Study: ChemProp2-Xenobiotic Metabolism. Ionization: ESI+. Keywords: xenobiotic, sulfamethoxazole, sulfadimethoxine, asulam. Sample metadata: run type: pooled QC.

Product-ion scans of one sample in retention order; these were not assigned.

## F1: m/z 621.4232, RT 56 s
Peak m/z, Height
74.097, 100.0
147.186, 8.5
183.162, 47.3
185.160, 11.0

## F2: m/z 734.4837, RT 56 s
Peak m/z, Height
74.097, 100.0
147.186, 11.0
183.162, 48.8
185.159, 51.2
294.225, 5.1

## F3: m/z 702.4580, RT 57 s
Peak m/z, Height
74.097, 100.0
147.186, 13.9
183.162, 87.3
185.159, 11.8
217.747, 6.2
217.772, 15.7
303.320, 4.9
403.291, 4.3

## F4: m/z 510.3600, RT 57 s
Peak m/z, Height
74.097, 100.0
147.185, 6.9
183.162, 35.7
220.218, 11.1
220.244, 6.6

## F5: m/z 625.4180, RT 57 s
Peak m/z, Height
74.097, 100.0
147.185, 7.4
183.162, 23.5
185.159, 35.7
218.956, 7.6
218.982, 7.4

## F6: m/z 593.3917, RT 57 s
Peak m/z, Height
74.097, 100.0
147.186, 9.5
183.162, 57.5
185.159, 16.0
303.334, 7.5

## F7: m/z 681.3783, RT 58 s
Peak m/z, Height
74.097, 74.0
86.003, 6.8
95.031, 6.2
96.079, 15.8
96.934, 7.0
132.055, 100.0
134.052, 43.6
183.163, 18.1
185.160, 8.6
205.145, 14.8
207.144, 7.4
241.122, 8.0
243.117, 13.6
347.992, 6.2
352.180, 13.1
546.556, 6.7
669.417, 7.1

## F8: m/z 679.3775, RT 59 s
Peak m/z, Height
74.097, 70.4
96.079, 11.6
132.055, 100.0
134.052, 21.8
147.186, 7.4
183.162, 27.3
185.160, 7.0
205.144, 12.7
225.286, 7.8
241.121, 12.7
243.118, 8.2
249.884, 4.8
350.184, 8.6
352.183, 12.0

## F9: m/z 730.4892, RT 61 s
Peak m/z, Height
74.097, 100.0
147.186, 12.7
183.162, 85.0
185.159, 16.1
217.235, 5.2
292.228, 4.1

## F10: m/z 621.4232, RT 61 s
Peak m/z, Height
74.097, 100.0
147.186, 8.0
183.162, 47.5
185.159, 12.7

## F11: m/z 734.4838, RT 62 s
Peak m/z, Height
74.097, 100.0
147.186, 16.2
183.162, 55.1
185.159, 54.3

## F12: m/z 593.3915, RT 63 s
Peak m/z, Height
74.097, 100.0
147.186, 7.5
183.162, 53.4
185.160, 12.0
303.319, 5.8

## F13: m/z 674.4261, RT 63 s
Peak m/z, Height
74.097, 100.0
147.185, 12.0
170.971, 4.6
183.163, 74.8
185.159, 13.8
218.977, 9.8
219.003, 11.5
303.336, 6.0
349.767, 4.7

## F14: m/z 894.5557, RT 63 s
Peak m/z, Height
74.097, 82.3
147.186, 16.3
183.162, 100.0
185.159, 32.3
292.229, 4.9
294.225, 4.0
303.326, 6.6
401.295, 14.9
403.289, 22.0
405.289, 7.3

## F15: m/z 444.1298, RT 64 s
Peak m/z, Height
50.983, 4.2
74.097, 38.4
220.906, 5.1
254.081, 12.5
268.064, 5.6
268.097, 100.0
303.323, 11.5
310.106, 16.0
328.118, 8.2
356.151, 24.2

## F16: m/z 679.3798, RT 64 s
Peak m/z, Height
74.097, 77.2
96.079, 8.8
132.055, 100.0
134.052, 22.4
147.186, 6.6
155.984, 6.1
183.162, 25.2
205.145, 13.1
217.157, 5.4
219.957, 5.5
224.954, 10.8
241.121, 12.5
243.117, 8.4
274.885, 5.5
350.186, 7.0
352.181, 8.5
360.157, 5.5

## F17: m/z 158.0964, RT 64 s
Peak m/z, Height
55.935, 7.0
72.081, 7.9
78.998, 8.5
97.008, 27.7
106.992, 22.7
113.060, 9.2
125.003, 85.5
128.951, 3.8
146.961, 4.5
148.019, 3.5
158.096, 100.0

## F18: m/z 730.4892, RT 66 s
Peak m/z, Height
74.097, 100.0
147.186, 13.3
183.162, 85.9
185.159, 16.5

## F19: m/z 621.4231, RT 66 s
Peak m/z, Height
74.097, 100.0
147.186, 9.9
183.162, 49.2
185.159, 12.4

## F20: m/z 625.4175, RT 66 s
Peak m/z, Height
74.097, 100.0
147.186, 10.4
183.163, 27.4
185.159, 40.6
221.173, 5.9

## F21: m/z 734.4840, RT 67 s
Peak m/z, Height
74.097, 100.0
147.186, 13.3
183.163, 52.6
185.160, 51.4
220.038, 4.4
294.225, 4.0

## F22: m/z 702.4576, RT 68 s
Peak m/z, Height
74.097, 100.0
147.185, 15.4
183.162, 99.1
185.159, 19.8
224.146, 4.6

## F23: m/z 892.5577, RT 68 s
Peak m/z, Height
74.097, 68.0
147.185, 15.3
183.163, 100.0
185.159, 15.7
292.227, 8.7
401.294, 25.0
403.289, 14.3
603.569, 4.1

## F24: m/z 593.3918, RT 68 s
Peak m/z, Height
74.097, 100.0
147.186, 12.8
183.163, 54.2
185.160, 10.2
217.756, 23.8
303.326, 4.7

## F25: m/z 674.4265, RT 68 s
Peak m/z, Height
74.097, 100.0
85.031, 4.4
131.096, 4.1
147.186, 14.1
183.162, 77.6
185.159, 16.1

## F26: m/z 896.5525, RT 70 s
Peak m/z, Height
65.959, 5.0
74.097, 100.0
115.107, 5.9
124.121, 7.4
147.186, 16.4
181.151, 6.1
183.162, 85.2
185.159, 48.0
197.986, 7.3
292.228, 8.0
294.227, 8.5
303.326, 17.1
368.678, 6.5
401.293, 10.6
403.291, 21.7
405.286, 10.0
482.710, 6.5
526.298, 6.1
883.834, 6.8

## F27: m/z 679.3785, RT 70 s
Peak m/z, Height
60.013, 5.1
74.097, 74.4
96.079, 12.1
132.055, 100.0
134.052, 23.9
147.186, 7.8
183.162, 25.1
185.160, 9.0
205.144, 20.0
241.121, 15.2
298.030, 6.1
350.186, 10.6
431.502, 5.8

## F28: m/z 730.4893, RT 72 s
Peak m/z, Height
74.097, 100.0
147.186, 14.4
183.162, 86.1
185.159, 15.9
217.240, 5.8
292.228, 4.3

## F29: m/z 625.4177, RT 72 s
Peak m/z, Height
74.097, 100.0
147.186, 8.1
183.162, 24.2
185.160, 39.3
303.340, 6.3

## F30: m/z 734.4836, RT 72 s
Peak m/z, Height
74.097, 100.0
147.185, 12.2
183.162, 52.0
185.159, 52.6
294.225, 4.9

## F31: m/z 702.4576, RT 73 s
Peak m/z, Height
74.097, 100.0
147.186, 15.7
183.162, 92.5
185.160, 21.3
292.227, 6.7
294.224, 4.0

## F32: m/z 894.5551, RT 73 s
Peak m/z, Height
74.097, 74.8
147.186, 15.1
183.162, 100.0
185.160, 33.2
292.229, 4.8
294.226, 4.6
401.293, 14.3
403.292, 24.7

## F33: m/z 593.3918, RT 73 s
Peak m/z, Height
74.097, 100.0
147.185, 11.5
183.162, 48.6
185.160, 14.5
217.744, 15.5
217.770, 8.2
303.324, 4.8

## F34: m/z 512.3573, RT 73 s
Peak m/z, Height
74.097, 100.0
147.185, 7.5
183.162, 21.7
185.159, 9.5

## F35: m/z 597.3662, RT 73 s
Peak m/z, Height
74.097, 100.0
101.079, 5.4
149.121, 5.0
183.163, 9.3
185.160, 14.1
371.226, 7.0
443.214, 4.6
444.319, 6.7
549.245, 4.9

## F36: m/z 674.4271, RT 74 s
Peak m/z, Height
64.059, 4.9
74.097, 100.0
111.999, 5.0
144.136, 5.3
147.186, 17.7
183.162, 94.8
185.160, 15.6
303.329, 5.3
445.670, 4.6
448.862, 5.5
545.908, 5.1
546.022, 4.4

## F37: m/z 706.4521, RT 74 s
Peak m/z, Height
74.097, 100.0
147.186, 12.0
183.162, 47.6
185.160, 45.7
264.300, 6.0
303.244, 6.9

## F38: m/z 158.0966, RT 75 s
Peak m/z, Height
55.935, 4.5
72.082, 6.0
78.998, 8.8
97.008, 25.6
106.992, 22.2
113.060, 8.2
125.003, 79.0
128.951, 4.2
146.961, 4.5
148.018, 3.3
158.096, 100.0

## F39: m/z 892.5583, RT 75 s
Peak m/z, Height
74.097, 65.9
147.186, 12.5
183.162, 100.0
185.159, 11.9
292.228, 6.0
401.293, 23.7
403.292, 10.3

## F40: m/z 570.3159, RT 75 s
Peak m/z, Height
74.097, 81.7
96.079, 9.4
132.055, 100.0
134.052, 25.2
183.163, 15.9
323.159, 5.5
384.763, 5.1

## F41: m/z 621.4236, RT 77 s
Peak m/z, Height
74.097, 100.0
147.186, 10.0
183.162, 58.6
185.159, 13.8

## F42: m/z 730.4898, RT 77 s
Peak m/z, Height
74.097, 100.0
147.186, 13.4
183.162, 87.3
185.160, 17.9
217.235, 4.2

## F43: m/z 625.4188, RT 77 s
Peak m/z, Height
74.097, 100.0
147.186, 10.0
183.162, 19.7
184.166, 4.2
185.160, 33.1

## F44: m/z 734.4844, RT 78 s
Peak m/z, Height
74.097, 100.0
147.186, 10.2
183.162, 48.1
185.159, 46.7

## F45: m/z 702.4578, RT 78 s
Peak m/z, Height
74.097, 100.0
147.186, 13.6
183.162, 96.5
185.159, 20.1
292.228, 5.1

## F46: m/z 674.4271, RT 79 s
Peak m/z, Height
67.966, 6.1
74.097, 100.0
124.167, 5.2
147.186, 10.5
183.163, 75.4
185.160, 16.9

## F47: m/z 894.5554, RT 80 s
Peak m/z, Height
74.097, 89.8
147.186, 18.7
183.162, 100.0
185.159, 36.0
223.985, 8.1
239.738, 4.3
292.228, 5.1
294.224, 4.4
311.066, 4.4
401.292, 12.6
403.293, 22.0
458.489, 4.4

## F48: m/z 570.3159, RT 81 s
Peak m/z, Height
68.989, 5.9
74.097, 68.1
96.079, 13.7
132.055, 100.0
134.052, 28.7
183.161, 6.8
235.168, 6.6
241.119, 9.2
281.100, 5.5
548.800, 6.3

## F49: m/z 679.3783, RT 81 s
Peak m/z, Height
74.097, 55.2
84.993, 4.8
96.079, 14.1
102.995, 4.5
109.938, 4.5
132.055, 100.0
134.052, 20.8
183.163, 22.0
205.144, 10.9
224.948, 6.6
241.120, 10.9
350.187, 8.9
352.185, 6.3

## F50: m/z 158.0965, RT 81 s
Peak m/z, Height
55.935, 5.5
72.082, 8.4
78.998, 10.2
97.008, 29.9
106.992, 24.8
113.060, 9.1
125.003, 94.6
146.961, 4.3
148.018, 4.4
158.097, 100.0

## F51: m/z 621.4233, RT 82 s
Peak m/z, Height
74.097, 100.0
147.186, 9.1
183.162, 50.2
185.160, 12.4

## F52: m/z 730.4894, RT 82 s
Peak m/z, Height
74.097, 100.0
147.186, 13.6
183.162, 86.6
185.160, 16.6
217.226, 5.8
292.228, 4.3

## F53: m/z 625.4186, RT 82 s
Peak m/z, Height
74.097, 100.0
147.185, 8.7
183.162, 24.1
185.160, 32.5
218.127, 4.9
218.153, 8.1

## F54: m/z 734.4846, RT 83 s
Peak m/z, Height
74.097, 100.0
147.186, 14.0
183.162, 52.8
185.160, 50.3
219.070, 5.9
294.225, 5.0

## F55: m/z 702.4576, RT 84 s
Peak m/z, Height
74.097, 100.0
147.185, 13.4
183.162, 82.9
185.160, 15.9
303.329, 6.2

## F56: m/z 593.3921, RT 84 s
Peak m/z, Height
74.097, 100.0
147.186, 10.4
183.162, 58.4
185.159, 12.8
224.160, 4.7

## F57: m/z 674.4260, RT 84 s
Peak m/z, Height
74.097, 91.0
147.186, 17.5
183.162, 100.0
185.160, 21.3
292.228, 5.6
303.324, 4.8

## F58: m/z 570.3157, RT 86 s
Peak m/z, Height
52.031, 5.9
74.097, 76.4
96.079, 15.2
132.055, 100.0
134.052, 25.7
183.162, 12.1
205.144, 11.3
470.793, 5.5
542.053, 8.3

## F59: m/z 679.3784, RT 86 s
Peak m/z, Height
74.097, 64.4
96.079, 8.5
132.055, 100.0
134.052, 19.9
183.162, 19.3
185.159, 7.3
205.144, 9.5
241.120, 13.8
243.117, 7.3
350.185, 4.9
352.181, 5.8
577.052, 4.3

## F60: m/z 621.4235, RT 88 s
Peak m/z, Height
74.097, 100.0
147.186, 10.6
183.162, 47.5
185.159, 12.1
217.233, 5.5
